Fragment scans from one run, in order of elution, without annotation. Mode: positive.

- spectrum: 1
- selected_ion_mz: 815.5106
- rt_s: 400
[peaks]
* 815.5131=100
* 801.4722=5
* 786.8520=5
* 595.4745=5
* 579.2480=6
* 578.6663=5
* 528.5970=5
* 481.2899=6
* 480.9324=7
* 476.3055=5
* 462.9392=5
* 458.6595=5
* 457.8978=6
* 393.3474=6
* 391.0878=7
* 338.2827=7
* 255.1008=5
* 217.1523=5
* 184.0771=10
* 178.1205=5
* 120.0801=6
* 103.0396=5

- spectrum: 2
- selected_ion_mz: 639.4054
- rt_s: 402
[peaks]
* 639.4066=100
* 630.9839=2
* 617.7841=2
* 609.9240=2
* 554.2883=2
* 553.3024=2
* 514.2678=2
* 502.6858=2
* 425.2231=2
* 411.3565=2
* 356.8509=2
* 342.3016=2
* 341.2579=2
* 335.1215=2
* 283.8712=2
* 282.2792=2
* 252.1599=2
* 221.9383=2
* 189.1682=2
* 184.0737=4
* 141.0987=2
* 138.0669=2

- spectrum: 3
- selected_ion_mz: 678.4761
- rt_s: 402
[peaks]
* 678.4855=29
* 661.4492=19
* 535.3155=17
* 502.1912=14
* 383.2410=14
* 309.1917=14
* 292.2376=25
* 291.2313=100
* 273.2220=16
* 247.2038=86
* 221.1353=23
* 193.1227=20
* 184.0750=32
* 177.1115=51
* 165.0885=17
* 163.1126=19
* 149.0948=27
* 147.0817=20
* 133.0866=79
* 131.0704=22
* 121.0665=19
* 87.0452=14

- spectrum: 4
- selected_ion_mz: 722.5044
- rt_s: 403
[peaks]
* 722.4952=36
* 705.4783=25
* 653.9805=20
* 379.2707=21
* 317.2459=22
* 292.2329=23
* 291.2303=82
* 279.1565=28
* 248.2053=26
* 247.2044=73
* 222.0857=19
* 209.1163=38
* 191.1016=23
* 184.0721=100
* 177.1105=69
* 175.0997=33
* 165.0910=32
* 149.0925=33
* 135.0796=32
* 133.0860=48
* 127.1524=21
* 121.0614=24

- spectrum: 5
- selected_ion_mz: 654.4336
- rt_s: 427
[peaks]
* 357.1906=7
* 356.1926=6
* 355.1903=6
* 354.1906=6
* 336.1754=14
* 334.1873=7
* 330.1212=5
* 294.1912=6
* 285.0903=7
* 269.0818=6
* 265.0764=5
* 259.0719=6
* 256.0763=6
* 252.0904=6
* 231.1225=6
* 229.0721=5
* 224.0517=5
* 195.0473=5
* 185.0751=15
* 184.0733=100
* 164.8265=6
* 160.9981=5

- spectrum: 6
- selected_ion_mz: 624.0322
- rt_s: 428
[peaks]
* 624.0307=2
* 622.0289=100
* 558.0167=4
* 540.0057=13
* 477.9880=6
* 475.9919=3
* 455.9859=3
* 415.9716=2
* 413.9764=2
* 393.9689=4

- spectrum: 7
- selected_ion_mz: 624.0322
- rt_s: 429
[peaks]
* 624.0325=2
* 622.0288=100
* 558.0146=4
* 541.0073=2
* 540.0042=14
* 477.9875=5
* 475.9923=4
* 455.9873=3
* 413.9756=3
* 393.9692=4
* 331.9521=2

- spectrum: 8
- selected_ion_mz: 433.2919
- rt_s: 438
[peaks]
* 433.2922=100
* 431.3111=8
* 409.6811=8
* 409.1993=16
* 408.7843=9
* 336.1838=12
* 319.2332=8
* 293.1347=10
* 289.2143=8
* 282.9876=8
* 269.1242=9
* 258.8448=7
* 239.1262=8
* 221.0537=9
* 185.0191=8
* 179.0548=8
* 163.0222=9
* 160.9906=8
* 137.1342=10
* 135.0773=8
* 76.1018=8
* 45.0634=9

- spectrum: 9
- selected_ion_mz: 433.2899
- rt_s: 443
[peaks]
* 433.2906=100
* 404.8793=11
* 375.3063=11
* 369.9269=11
* 355.2268=11
* 337.2043=12
* 337.1752=10
* 283.1582=12
* 282.0321=10
* 280.8150=10
* 255.2119=12
* 217.0146=10
* 183.0480=11
* 172.9764=15
* 171.0186=11
* 165.8157=10
* 163.0146=10
* 161.1293=12
* 149.1315=10
* 133.0680=12
* 112.0605=11
* 97.9940=13

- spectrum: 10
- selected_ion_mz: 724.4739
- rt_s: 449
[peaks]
* 724.4702=11
* 691.4736=9
* 690.4688=37
* 636.3304=11
* 607.4086=10
* 543.3555=12
* 522.2733=9
* 401.6703=11
* 401.1924=9
* 390.4320=9
* 389.2546=10
* 386.0571=11
* 343.2366=12
* 337.3039=9
* 315.2858=10
* 185.0737=17
* 184.1147=10
* 184.0739=100
* 173.0916=9
* 130.0450=10
* 129.0698=9
* 124.9987=9

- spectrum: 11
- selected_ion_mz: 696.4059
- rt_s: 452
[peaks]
* 526.2977=8
* 513.4055=16
* 512.3999=30
* 511.3963=100
* 478.3227=10
* 475.1568=8
* 421.2657=10
* 342.3024=10
* 341.3054=10
* 267.2675=10
* 258.1348=19
* 246.1411=7
* 245.1379=13
* 240.1239=9
* 227.1293=10
* 193.0178=8
* 184.0733=25
* 172.1028=9
* 171.1012=35
* 143.1081=9
* 135.0865=9
* 123.1172=9

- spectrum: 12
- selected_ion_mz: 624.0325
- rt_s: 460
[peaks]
* 624.0322=2
* 622.0288=100
* 558.0146=5
* 540.0054=14
* 477.9891=7
* 475.9927=3
* 455.9881=2
* 415.9727=2
* 393.9688=3

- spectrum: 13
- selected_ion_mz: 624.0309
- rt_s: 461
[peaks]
* 624.0312=2
* 622.0287=100
* 558.0154=5
* 540.0057=15
* 477.9896=5
* 475.9926=4
* 455.9865=4
* 415.9709=2
* 413.9742=2
* 393.9694=4
* 351.9586=2
* 331.9528=2

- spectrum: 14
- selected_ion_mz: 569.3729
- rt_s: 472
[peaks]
* 567.3830=61
* 531.2568=68
* 517.4101=71
* 509.2786=66
* 430.7817=62
* 415.1834=67
* 366.0681=60
* 343.2217=87
* 343.0928=62
* 304.1964=60
* 283.1352=90
* 282.1272=100
* 270.2538=61
* 203.0055=62
* 198.0317=68
* 186.1403=69
* 184.8922=64
* 171.0161=60
* 157.9834=60
* 141.0279=62
* 123.0401=67
* 119.0826=60

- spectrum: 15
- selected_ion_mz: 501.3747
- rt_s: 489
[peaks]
* 501.3739=100
* 427.7767=11
* 386.7369=9
* 376.9218=8
* 361.1974=8
* 347.2475=10
* 340.7625=10
* 334.9605=8
* 301.0256=8
* 295.9020=9
* 290.2024=8
* 280.0994=10
* 276.1480=10
* 271.0747=8
* 239.8769=9
* 227.0910=9
* 195.0974=10
* 159.1147=9
* 153.1244=11
* 136.9295=8
* 118.9667=9
* 66.0403=10

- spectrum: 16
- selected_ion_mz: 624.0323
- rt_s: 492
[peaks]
* 624.0301=3
* 622.0287=100
* 558.0153=5
* 541.0084=2
* 540.0047=12
* 477.9883=5
* 475.9916=3
* 455.9855=4
* 415.9689=2
* 413.9756=2
* 393.9696=4

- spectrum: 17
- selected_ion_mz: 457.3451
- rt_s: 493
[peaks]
* 457.3471=100
* 413.2133=8
* 392.7645=8
* 370.9767=9
* 370.8681=11
* 345.2834=8
* 342.8499=9
* 310.1852=11
* 302.9635=8
* 264.2423=8
* 243.2289=7
* 239.9354=9
* 238.9880=8
* 237.1539=7
* 206.9698=7
* 193.9801=8
* 181.0340=8
* 177.1264=8
* 133.9730=8
* 126.0525=7
* 109.1070=7
* 98.1043=8

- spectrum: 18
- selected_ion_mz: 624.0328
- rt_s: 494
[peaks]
* 624.0290=2
* 622.0286=100
* 558.0170=4
* 541.0041=2
* 540.0047=12
* 477.9869=6
* 475.9915=3
* 455.9867=3
* 413.9769=2
* 393.9690=4

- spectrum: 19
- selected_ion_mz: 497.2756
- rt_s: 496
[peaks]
* 497.2745=100
* 479.4344=17
* 452.7447=14
* 443.0565=16
* 442.2140=30
* 436.7570=13
* 429.0644=15
* 357.2229=13
* 355.0771=19
* 345.1689=13
* 281.2383=13
* 271.1631=13
* 239.1202=15
* 225.9123=15
* 221.9799=13
* 219.9676=13
* 217.1905=16
* 184.8841=13
* 174.9007=15
* 165.0973=13
* 155.0168=15
* 117.9628=13

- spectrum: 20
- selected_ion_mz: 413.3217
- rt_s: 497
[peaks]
* 413.3202=100
* 408.0815=10
* 395.2225=9
* 370.2444=9
* 358.2455=10
* 340.2306=10
* 329.1506=11
* 321.2086=19
* 312.1698=9
* 303.0845=12
* 301.1428=10
* 271.0943=10
* 257.2006=11
* 250.2886=11
* 198.0299=10
* 197.0457=9
* 189.0069=10
* 181.0252=9
* 167.1391=9
* 163.1482=10
* 133.0611=10
* 105.9677=9

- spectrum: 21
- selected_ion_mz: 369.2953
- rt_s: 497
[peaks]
* 369.2961=100
* 327.2276=10
* 314.3687=12
* 305.1414=12
* 304.1652=9
* 301.1497=9
* 284.8030=9
* 265.2740=11
* 213.9335=12
* 199.0065=10
* 183.0319=11
* 178.0058=9
* 175.9922=11
* 173.0104=18
* 171.9897=11
* 162.1403=10
* 142.9940=9
* 131.0488=9
* 121.1009=13
* 119.0013=11
* 114.0896=11
* 111.0842=12

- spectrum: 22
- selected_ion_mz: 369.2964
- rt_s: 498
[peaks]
* 369.2985=100
* 361.2464=10
* 331.2672=9
* 317.2440=9
* 291.8198=10
* 281.0883=12
* 252.9276=10
* 245.9614=10
* 198.0151=10
* 188.9987=10
* 178.9964=9
* 177.8122=9
* 176.9968=10
* 175.0558=10
* 164.9876=9
* 151.1531=10
* 149.0515=10
* 141.9571=16
* 139.8853=10
* 118.9818=9
* 117.9369=12
* 109.1028=10

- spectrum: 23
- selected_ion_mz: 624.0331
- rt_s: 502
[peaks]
* 624.0345=2
* 622.0291=100
* 558.0159=5
* 540.0052=12
* 477.9890=4
* 475.9921=4
* 455.9850=4
* 393.9712=3
* 331.9514=2

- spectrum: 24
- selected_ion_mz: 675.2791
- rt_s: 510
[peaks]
* 675.2809=100
* 654.2858=5
* 643.2485=5
* 605.4308=6
* 537.7586=6
* 499.0118=6
* 478.3295=7
* 472.0423=6
* 435.3250=6
* 409.1696=10
* 393.9196=5
* 386.0726=6
* 366.6617=5
* 334.1933=6
* 321.2183=6
* 255.9684=6
* 247.1819=6
* 245.0489=5
* 206.0558=6
* 184.0740=67
* 172.9634=5
* 170.0246=5

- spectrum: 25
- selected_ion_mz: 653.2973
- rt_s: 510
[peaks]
* 653.2970=100
* 598.2447=21
* 597.2325=64
* 542.1776=24
* 531.2101=16
* 370.1916=28
* 369.1785=69
* 367.1656=24
* 361.0652=17
* 338.3071=18
* 313.1198=54
* 311.1024=20
* 292.1867=17
* 283.1044=18
* 252.0780=20
* 241.0760=18
* 229.0675=18
* 227.0418=24
* 184.0728=29
* 181.0270=21
* 147.1212=17
* 119.0838=17

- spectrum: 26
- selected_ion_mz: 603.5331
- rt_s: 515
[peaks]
* 591.9493=73
* 456.1858=82
* 453.7563=99
* 415.2806=93
* 398.6960=96
* 397.9819=70
* 389.2782=82
* 384.1536=82
* 365.0081=79
* 339.9503=70
* 339.2264=70
* 325.2082=79
* 319.2087=71
* 311.9277=84
* 305.0570=70
* 302.1389=100
* 291.9830=74
* 216.0613=92
* 184.0813=73
* 160.1344=93
* 137.1320=80
* 131.0875=86

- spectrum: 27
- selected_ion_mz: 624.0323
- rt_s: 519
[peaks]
* 624.0340=3
* 622.0287=100
* 558.0154=5
* 540.0048=13
* 477.9875=8
* 475.9933=3
* 455.9859=3
* 415.9723=2
* 413.9753=3
* 393.9697=3
* 331.9529=2

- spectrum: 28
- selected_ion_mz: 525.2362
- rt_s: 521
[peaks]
* 525.2335=100
* 487.3665=7
* 478.3304=15
* 419.2614=6
* 406.3404=7
* 391.1613=11
* 361.1532=10
* 341.2948=7
* 332.2267=7
* 285.1185=6
* 262.9224=7
* 258.1100=7
* 245.1920=7
* 244.0914=7
* 227.0970=6
* 227.0730=7
* 219.0606=7
* 213.1116=7
* 190.9989=7
* 188.0762=6
* 184.0688=10
* 117.9045=7

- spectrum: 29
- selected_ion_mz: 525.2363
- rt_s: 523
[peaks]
* 525.2378=100
* 478.3195=6
* 476.3362=6
* 435.1135=6
* 413.0396=6
* 391.1607=15
* 381.8039=6
* 371.1936=6
* 341.3168=6
* 339.2174=6
* 328.1740=6
* 297.9743=7
* 284.1158=6
* 265.0831=7
* 241.8760=7
* 235.9891=6
* 225.0885=5
* 184.2306=7
* 184.0742=8
* 135.1143=6
* 133.1024=7
* 132.1045=5

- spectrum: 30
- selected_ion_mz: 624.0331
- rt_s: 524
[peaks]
* 624.0338=3
* 622.0283=100
* 558.0158=5
* 541.0075=3
* 540.0053=13
* 477.9884=5
* 475.9925=4
* 455.9849=3
* 415.9694=2
* 413.9750=3
* 393.9696=5
* 331.9540=3
* 289.9422=2

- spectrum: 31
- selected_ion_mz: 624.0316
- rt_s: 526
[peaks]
* 624.0338=2
* 622.0286=100
* 558.0162=4
* 541.0076=2
* 540.0046=13
* 477.9880=6
* 475.9925=3
* 455.9857=3
* 415.9709=2
* 413.9756=2
* 393.9698=4
* 331.9547=2

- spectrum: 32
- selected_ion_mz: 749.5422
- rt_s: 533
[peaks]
* 713.0602=6
* 607.5637=4
* 606.5542=8
* 605.5488=14
* 574.3044=2
* 564.5239=3
* 492.3290=2
* 466.3373=3
* 408.8247=3
* 361.3069=3
* 351.1737=3
* 285.0883=3
* 267.2643=5
* 265.2501=3
* 219.1841=3
* 186.0777=4
* 185.0751=13
* 184.0726=100
* 151.1556=3
* 111.1156=2
* 109.1174=2
* 98.9843=2

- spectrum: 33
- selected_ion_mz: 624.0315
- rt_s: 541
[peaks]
* 624.0358=3
* 622.0286=100
* 558.0153=4
* 541.0064=2
* 540.0049=13
* 477.9886=6
* 475.9928=4
* 455.9855=3
* 415.9700=2
* 413.9753=2
* 393.9696=3
* 331.9531=3

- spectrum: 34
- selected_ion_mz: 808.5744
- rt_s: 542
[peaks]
* 808.5720=72
* 751.5048=11
* 750.5033=24
* 749.5009=44
* 748.4904=3
* 627.5195=6
* 626.5120=18
* 625.5099=64
* 606.5353=4
* 605.5301=3
* 604.5314=13
* 603.5286=27
* 551.5068=3
* 526.3236=4
* 504.3385=4
* 331.2144=5
* 313.2002=6
* 296.1972=5
* 295.1924=4
* 184.0725=39
* 164.9897=4
* 146.9806=100

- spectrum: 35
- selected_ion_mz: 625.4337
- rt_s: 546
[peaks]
* 623.0314=31
* 622.0272=100
* 558.0110=4
* 541.0069=7
* 540.0048=17
* 477.9848=10
* 475.9919=5
* 455.9836=3
* 415.9729=3
* 413.9751=3
* 393.9678=4
* 351.9588=2
* 331.9537=4

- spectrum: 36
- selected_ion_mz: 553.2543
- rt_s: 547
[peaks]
* 553.2518=100
* 549.9125=4
* 525.7127=5
* 519.4330=4
* 504.3449=5
* 448.1586=4
* 425.8053=4
* 420.2411=5
* 420.1848=5
* 419.1826=11
* 416.2897=4
* 358.9680=4
* 331.2164=6
* 311.0258=5
* 295.1931=8
* 274.1201=5
* 260.0262=4
* 201.1658=4
* 190.9988=4
* 184.8786=4
* 163.0171=5
* 129.9791=4

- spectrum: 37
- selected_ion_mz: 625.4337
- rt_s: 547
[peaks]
* 623.0311=38
* 622.1113=3
* 622.0281=100
* 558.0143=7
* 541.0077=6
* 540.0044=13
* 477.9894=10
* 475.9933=6
* 455.9872=4
* 415.9731=2
* 413.9725=4
* 393.9696=3
* 351.9590=2
* 331.9531=2
* 289.9440=3

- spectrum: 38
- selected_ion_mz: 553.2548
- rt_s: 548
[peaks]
* 553.2537=100
* 551.3120=4
* 542.4427=3
* 528.5790=3
* 521.4647=3
* 506.1099=4
* 484.4745=4
* 437.3428=3
* 420.1896=4
* 419.1783=15
* 404.2637=3
* 331.2238=6
* 319.1943=4
* 313.2079=5
* 297.1342=4
* 269.9598=3
* 160.8973=4
* 152.0908=3
* 143.0843=4
* 143.0034=4
* 133.1024=4
* 119.0859=5

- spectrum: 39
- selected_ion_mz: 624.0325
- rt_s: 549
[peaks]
* 624.0319=2
* 622.0289=100
* 558.0149=6
* 541.0055=2
* 540.0052=14
* 477.9874=5
* 475.9914=3
* 455.9874=4
* 413.9766=3
* 393.9698=4

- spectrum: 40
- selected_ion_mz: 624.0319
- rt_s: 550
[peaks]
* 624.0333=3
* 622.0287=100
* 558.0161=5
* 540.0039=16
* 477.9867=5
* 475.9920=3
* 455.9872=3
* 415.9710=2
* 413.9759=3
* 393.9695=3

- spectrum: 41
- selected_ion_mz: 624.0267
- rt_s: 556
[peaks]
* 624.0295=3
* 622.0246=100
* 558.0120=5
* 540.0014=12
* 477.9843=5
* 475.9886=3
* 455.9823=3
* 393.9661=3
* 331.9510=2

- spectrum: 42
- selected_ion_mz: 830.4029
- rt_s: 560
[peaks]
* 830.4030=100
* 702.3986=9
* 659.2417=12
* 596.2393=11
* 594.2338=9
* 593.2620=13
* 592.2568=17
* 572.7860=9
* 476.1721=11
* 369.3444=11
* 346.8566=9
* 342.1894=9
* 247.2528=9
* 235.1340=12
* 218.1595=14
* 204.0911=10
* 184.0763=14
* 180.0455=10
* 162.0946=16
* 161.0940=16
* 149.0952=9
* 124.9955=10

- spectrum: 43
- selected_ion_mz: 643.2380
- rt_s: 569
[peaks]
* 643.2383=100
* 623.2576=3
* 621.2599=3
* 523.1957=4
* 472.2676=4
* 454.2523=4
* 453.2431=3
* 443.2422=4
* 425.2307=3
* 423.2137=4
* 397.2087=4
* 391.1378=5
* 375.1349=3
* 255.9347=3
* 254.9359=4
* 236.9291=11
* 231.9240=5
* 213.9130=9
* 210.9169=7
* 195.9043=7
* 156.9767=4
* 115.9543=11

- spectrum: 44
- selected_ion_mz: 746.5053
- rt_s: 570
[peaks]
* 608.5005=2
* 607.5056=6
* 606.5040=17
* 605.4971=30
* 604.4913=2
* 603.4816=4
* 339.2640=5
* 308.2676=2
* 267.2446=3
* 185.0612=6
* 184.0576=100
* 98.9782=3

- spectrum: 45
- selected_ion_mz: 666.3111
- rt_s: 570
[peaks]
* 623.2668=20
* 622.3371=5
* 622.2606=65
* 621.9780=19
* 621.3630=6
* 621.2573=100
* 578.1460=7
* 565.2054=7
* 539.9471=8
* 462.6835=5
* 434.1186=11
* 433.1163=5
* 325.1599=5
* 310.1269=5
* 264.2465=5
* 256.9214=10
* 240.9451=8
* 227.0244=6
* 226.0372=6
* 179.0917=6
* 176.9638=8
* 135.9571=6

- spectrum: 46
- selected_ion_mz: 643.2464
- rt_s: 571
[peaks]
* 643.2454=100
* 623.2682=4
* 622.2717=3
* 619.3677=3
* 520.5891=2
* 501.0345=2
* 425.2536=4
* 423.2229=3
* 391.1339=3
* 375.1460=4
* 279.9269=2
* 254.9386=3
* 236.9312=10
* 231.9271=6
* 228.9300=3
* 213.9159=7
* 195.9079=9
* 193.9084=2
* 184.0580=3
* 156.9802=5
* 121.0966=2
* 115.9553=12

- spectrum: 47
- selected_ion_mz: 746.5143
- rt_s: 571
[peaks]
* 621.2687=2
* 607.5175=5
* 606.5092=15
* 605.5063=29
* 605.4374=2
* 604.4891=4
* 603.4916=6
* 543.1830=2
* 341.2794=3
* 340.2839=3
* 339.2691=6
* 338.8591=2
* 313.8360=3
* 308.2747=5
* 266.2384=3
* 265.2342=4
* 185.0637=6
* 184.0914=6
* 184.0604=100
* 137.1215=3
* 124.9895=3
* 124.0811=3

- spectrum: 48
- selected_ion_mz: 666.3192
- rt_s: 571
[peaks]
* 623.2806=6
* 622.2687=29
* 622.0738=7
* 621.9854=34
* 621.2642=100
* 565.2105=10
* 527.2316=6
* 490.4045=6
* 433.1232=14
* 394.7091=6
* 374.1817=6
* 327.1869=6
* 326.0589=5
* 310.1382=6
* 231.9261=6
* 226.0549=6
* 215.0044=7
* 188.9883=6
* 184.0733=6
* 142.9246=6
* 134.9571=9
* 133.1643=6

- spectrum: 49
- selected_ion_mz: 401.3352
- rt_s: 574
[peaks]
* 401.3353=100
* 383.3254=20
* 375.9590=14
* 365.3149=22
* 296.9804=16
* 269.9348=17
* 248.9129=15
* 185.1309=14
* 183.1156=16
* 175.1084=14
* 173.1351=16
* 159.1169=20
* 149.1276=14
* 147.1137=23
* 121.0987=13
* 119.9517=16
* 118.9632=14
* 117.9584=15
* 115.9630=19
* 109.0996=23
* 105.0688=22
* 91.0544=16

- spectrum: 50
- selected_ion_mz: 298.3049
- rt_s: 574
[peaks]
* 298.3052=100
* 238.9118=5
* 230.8695=7
* 221.1255=6
* 217.8782=5
* 217.8391=5
* 212.8802=5
* 210.8789=7
* 208.9513=5
* 202.8655=7
* 186.1825=6
* 182.8687=5
* 153.1228=5
* 137.1305=6
* 121.1083=5
* 119.9611=6
* 117.9551=5
* 116.1208=5
* 107.0839=5
* 102.0902=14
* 100.0720=9
* 81.9255=6

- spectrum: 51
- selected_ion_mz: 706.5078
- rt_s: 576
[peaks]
* 564.5106=7
* 563.5104=7
* 545.4756=9
* 544.4632=30
* 528.4542=7
* 527.4544=22
* 526.5319=8
* 526.4551=44
* 508.4425=11
* 340.2765=6
* 319.2834=8
* 301.2796=8
* 300.2728=17
* 283.2646=12
* 282.2627=44
* 265.2442=8
* 264.2525=13
* 244.2168=11
* 184.0631=100
* 181.1581=6
* 104.1002=7
* 93.0683=7

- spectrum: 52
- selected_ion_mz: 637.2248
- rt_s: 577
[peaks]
* 637.2249=29
* 583.1750=7
* 582.1723=32
* 581.1688=100
* 527.1162=2
* 526.1174=10
* 525.1136=42
* 470.0604=2
* 469.0576=9
* 394.0387=11
* 393.0367=36
* 351.1298=3
* 337.9829=6
* 336.9811=28
* 295.0720=4
* 239.0167=7
* 189.1404=3
* 148.1014=2
* 147.0979=11

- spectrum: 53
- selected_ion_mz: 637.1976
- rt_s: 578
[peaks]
* 637.1957=26
* 583.1472=5
* 582.1454=27
* 581.1432=100
* 526.0920=11
* 525.0892=36
* 469.0353=8
* 394.0208=6
* 393.0184=40
* 337.9679=4
* 336.9661=38
* 295.0578=3
* 239.0060=5
* 147.0919=8

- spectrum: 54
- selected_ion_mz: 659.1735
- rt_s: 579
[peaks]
* 659.1724=100
* 640.2035=1
* 639.1971=2
* 638.1905=1
* 637.1961=2
* 591.6395=1
* 584.1517=1
* 583.1453=3
* 582.1436=2
* 581.1414=2
* 527.0889=1
* 526.0870=1
* 395.0214=1
* 394.0221=1
* 393.0191=1
* 391.0939=1
* 338.9685=1
* 337.9664=1
* 336.9675=1
* 240.0051=1
* 184.0368=1

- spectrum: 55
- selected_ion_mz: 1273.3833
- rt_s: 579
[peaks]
* 639.1998=7
* 638.1981=32
* 637.1958=100
* 582.1448=10
* 581.1423=32
* 525.0891=3
* 393.0176=2

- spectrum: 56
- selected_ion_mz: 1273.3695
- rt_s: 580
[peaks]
* 639.1926=6
* 638.1912=31
* 637.1886=100
* 582.1382=11
* 581.1362=36
* 525.0833=4

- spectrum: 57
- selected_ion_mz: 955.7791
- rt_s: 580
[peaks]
* 639.1932=7
* 638.1911=33
* 637.1876=100
* 583.1394=4
* 582.1387=18
* 581.1356=68
* 526.0856=3
* 525.0827=11
* 393.0127=6
* 336.9619=3

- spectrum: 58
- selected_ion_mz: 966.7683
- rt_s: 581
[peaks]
* 661.1723=11
* 660.1675=44
* 659.1649=96
* 640.1944=4
* 639.1924=10
* 638.1887=46
* 637.1874=100
* 583.1398=5
* 582.1367=20
* 581.1339=68
* 526.0891=4
* 525.0829=12
* 393.0128=7
* 336.9598=3

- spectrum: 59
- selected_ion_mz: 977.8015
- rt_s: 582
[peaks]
* 677.2067=2
* 661.1999=11
* 660.1978=38
* 659.1947=100
* 639.2189=3
* 638.2199=8
* 637.2161=14
* 582.1658=2
* 581.1595=7

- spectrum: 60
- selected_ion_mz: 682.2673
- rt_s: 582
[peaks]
* 682.2623=7
* 643.2002=7
* 639.2228=23
* 638.2175=56
* 637.2165=32
* 584.1713=12
* 583.1651=41
* 582.1639=100
* 581.1621=53
* 527.1120=8
* 526.1096=25
* 525.1050=28
* 469.0520=7
* 395.0354=7
* 394.0346=17
* 393.0297=22
* 337.9799=11
* 336.9790=11
* 240.0112=11
* 239.0120=11
* 184.0505=6
* 147.0963=7

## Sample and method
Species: Homo sapiens
Mass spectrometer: maXis
Material: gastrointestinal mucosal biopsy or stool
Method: organic extract, maXis
Data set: Human dataset
